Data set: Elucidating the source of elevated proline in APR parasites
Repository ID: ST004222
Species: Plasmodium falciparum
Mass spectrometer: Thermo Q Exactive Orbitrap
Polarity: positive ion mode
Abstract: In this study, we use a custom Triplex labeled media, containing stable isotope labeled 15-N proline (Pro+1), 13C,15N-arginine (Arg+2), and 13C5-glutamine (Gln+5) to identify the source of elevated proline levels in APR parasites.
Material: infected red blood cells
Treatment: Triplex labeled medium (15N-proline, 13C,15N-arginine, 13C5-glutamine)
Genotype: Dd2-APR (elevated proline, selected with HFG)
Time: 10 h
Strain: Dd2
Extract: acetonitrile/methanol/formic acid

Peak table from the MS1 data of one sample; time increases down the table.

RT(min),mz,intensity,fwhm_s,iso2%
11.99,184.065,1.8e5,3,-
12.00,101.079,7.3e5,1,-
12.01,184.102,1.7e5,2,-
12.01,72.081,2.1e5,4,-
12.01,214.079,1.7e5,18,-
12.05,118.065,1.2e6,5,-
12.06,112.112,6.6e5,6,-
12.07,123.056,3.1e5,2,-
12.08,77.038,4.7e5,7,-
12.09,214.173,1.8e5,12,-
12.13,118.065,1.3e6,4,-
12.13,112.112,6.4e5,1,-
12.13,72.081,2.0e5,5,-
12.19,77.038,4.1e5,4,-
12.20,214.008,1.8e5,11,-
12.22,112.112,5.6e5,5,-
12.27,125.987,1.0e6,34,-
12.30,214.101,1.8e5,19,-
12.31,77.038,4.2e5,7,-
12.36,112.112,5.4e5,9,-
12.43,124.087,3.5e5,14,-
12.49,77.038,4.4e5,11,-
12.57,112.112,4.6e5,2,-
12.59,112.112,4.8e5,2,-
12.62,77.038,4.3e5,2,-
12.63,164.930,3.7e5,119,-
12.64,112.112,4.1e5,3,-
12.66,125.987,9.6e5,32,-
12.67,684.684,1.8e5,6,-
12.69,760.425,3.4e5,6,-
12.69,684.583,2.1e5,3,-
12.70,684.383,1.8e5,4,-
12.70,760.537,4.1e5,5,-
12.70,684.483,2.0e5,4,-
12.71,760.202,1.7e5,5,-
12.71,760.314,3.1e5,5,-
12.71,77.038,4.6e5,7,-
12.72,214.172,1.8e5,4,-
12.74,142.948,3.1e5,85,-
12.76,214.101,1.7e5,13,-
12.82,214.008,1.9e5,5,-
12.82,214.081,1.7e5,27,-
12.83,214.101,1.8e5,5,-
12.83,112.112,4.0e5,6,-
12.84,77.038,4.9e5,5,-
12.84,214.079,1.8e5,54,-
12.92,112.112,3.2e5,2,-
12.94,112.112,2.9e5,2,-
12.95,214.170,1.9e5,7,-
12.96,214.007,2.0e5,1,-
12.96,112.112,3.4e5,3,-
13.00,132.102,1.8e5,3,-
13.03,77.038,4.9e5,12,-
13.05,214.055,1.7e5,5,-
13.08,279.687,4.5e5,8,-
13.09,74.096,1.9e5,128,-
13.09,129.139,1.0e6,30,-
13.11,84.960,2.7e5,1,-
13.13,112.112,2.6e5,1,-
13.15,118.065,1.3e6,94,-
13.16,112.112,2.8e5,2,-
13.17,107.070,2.1e5,72,-
13.19,112.112,2.9e5,9,-
13.27,77.038,4.7e5,5,-
13.27,214.101,1.8e5,28,-
13.31,107.070,2.0e5,4,-
13.33,142.948,2.7e5,4,-
13.34,214.079,1.7e5,13,-
13.34,214.007,1.8e5,5,-
13.39,142.948,2.4e5,33,-
13.41,77.038,4.4e5,5,-
13.41,84.960,2.9e5,1,-
13.47,147.169,2.7e5,1,-
13.49,112.112,2.4e5,9,-
13.53,77.038,4.8e5,55,-
13.56,250.178,3.0e5,67,-
13.56,132.102,2.0e5,50,-
13.56,112.113,2.2e5,2,-
13.58,129.139,8.1e5,13,-
13.59,214.101,1.8e5,27,-
13.60,214.172,1.9e5,23,-
13.60,214.079,1.7e5,11,-
13.61,214.010,2.0e5,4,-
13.72,214.007,1.8e5,2,-
13.89,765.257,1.8e5,2,-
13.90,100.079,1.7e5,8,-
13.93,722.431,1.7e5,2,-
13.94,729.007,1.7e5,2,-
13.95,722.290,2.0e5,4,-
13.95,754.353,2.0e5,2,-
13.96,756.955,1.7e5,2,-
13.98,756.254,1.7e5,1,-
13.98,688.731,4.2e5,2,-
13.98,719.336,2.3e5,1,-
13.99,719.194,2.0e5,2,-
13.99,719.244,1.9e5,3,-
13.99,755.657,1.8e5,3,-
13.99,686.367,1.7e5,2,-
13.99,757.705,2.8e5,3,-
13.99,717.819,1.7e5,3,-
14.00,755.304,2.3e5,4,-
14.00,719.766,1.8e5,4,-
14.00,754.405,1.7e5,3,-
14.00,657.959,1.7e5,2,-
14.00,720.431,3.1e5,1,-
14.00,718.620,2.1e5,2,-
14.01,756.601,3.5e5,1,-
14.01,721.720,2.0e5,7,-
14.01,721.433,1.3e6,15,-
14.01,721.624,5.4e5,1,-
14.01,756.651,3.2e5,2,-
14.01,687.868,1.9e5,4,-
14.02,756.302,2.1e5,9,-
14.02,658.570,4.8e5,2,-
14.02,756.501,4.1e5,3,-
14.02,720.525,3.4e5,2,-
14.02,755.001,2.6e5,2,-
14.03,719.285,2.0e5,2,-
14.03,658.525,3.4e5,1,-
14.03,718.479,2.9e5,4,-
14.04,754.952,2.3e5,6,-
14.04,755.101,2.1e5,5,-
14.04,688.504,9.4e5,5,-
14.04,719.097,2.3e5,2,-
14.04,720.711,1.9e5,3,-
14.05,757.554,7.5e5,12,-
14.05,756.551,2.8e5,6,-
14.05,718.523,2.6e5,4,-
14.05,688.868,2.5e5,2,-
14.05,719.240,2.4e5,4,-
14.05,722.383,1.8e5,8,-
14.05,757.604,5.4e5,4,-
14.05,658.744,3.5e5,7,-
14.05,719.384,2.3e5,3,-
14.05,718.000,2.3e5,2,-
14.05,718.381,2.1e5,5,-
14.06,688.823,3.1e5,2,-
14.06,687.682,1.7e5,2,-
14.06,739.968,1.7e5,5,-
14.06,721.576,6.9e5,2,-
14.06,688.459,6.7e5,2,-
14.06,756.353,2.3e5,14,-
14.06,755.647,2.2e5,4,-
14.06,754.551,1.8e5,6,-
14.07,757.153,1.3e6,14,-
14.07,721.480,9.8e5,13,-
14.07,757.103,9.6e5,18,-
14.07,720.290,3.3e5,1,-
14.07,755.051,2.9e5,2,-
14.07,688.367,5.6e5,2,-
14.07,756.452,4.1e5,2,-
14.07,720.432,3.8e5,2,-
14.07,719.712,2.3e5,2,-
14.07,718.620,2.0e5,1,-
14.07,754.804,1.8e5,1,-
14.08,658.700,5.2e5,5,-
14.08,658.483,2.4e5,4,-
14.08,722.337,2.3e5,4,-
14.08,721.146,1.3e6,20,-
14.08,757.654,3.6e5,4,-
14.08,719.861,2.0e5,6,-
14.08,755.403,1.9e5,2,-
14.09,719.816,2.2e5,3,-
14.09,755.148,1.7e5,2,-
14.09,688.641,6.8e5,7,-
14.09,721.528,6.7e5,12,-
14.09,720.337,2.8e5,2,-
14.09,687.867,2.4e5,2,-
14.09,720.765,1.8e5,3,-
14.09,688.275,2.8e5,3,-
14.09,719.432,2.3e5,6,-
14.09,658.831,2.2e5,2,-
14.09,686.686,2.1e5,2,-
14.10,717.381,2.1e5,3,-
14.10,688.869,2.7e5,5,-
14.11,688.550,9.4e5,8,-
14.11,721.051,7.9e5,1,-
14.11,758.351,1.9e5,5,-
14.11,754.904,1.8e5,3,-
14.11,754.357,1.7e5,2,-
14.11,753.551,1.7e5,5,-
14.12,688.595,1.2e6,6,-
14.12,720.480,3.9e5,3,-
14.12,720.574,3.4e5,4,-
14.12,721.099,1.0e6,11,-
14.12,756.555,3.2e5,2,-
14.12,720.385,2.6e5,5,-
14.12,756.954,2.2e5,2,-
14.12,718.433,1.9e5,5,-
14.13,688.413,8.8e5,3,-
14.13,719.193,3.7e5,8,-
14.13,720.529,3.4e5,3,-
14.13,755.854,1.8e5,5,-
14.13,718.192,1.7e5,2,-
14.13,688.731,5.2e5,2,-
14.13,658.614,4.4e5,3,-
14.13,658.569,3.2e5,2,-
14.13,658.788,2.9e5,3,-
14.13,754.199,2.1e5,7,-
14.13,720.238,1.7e5,5,-
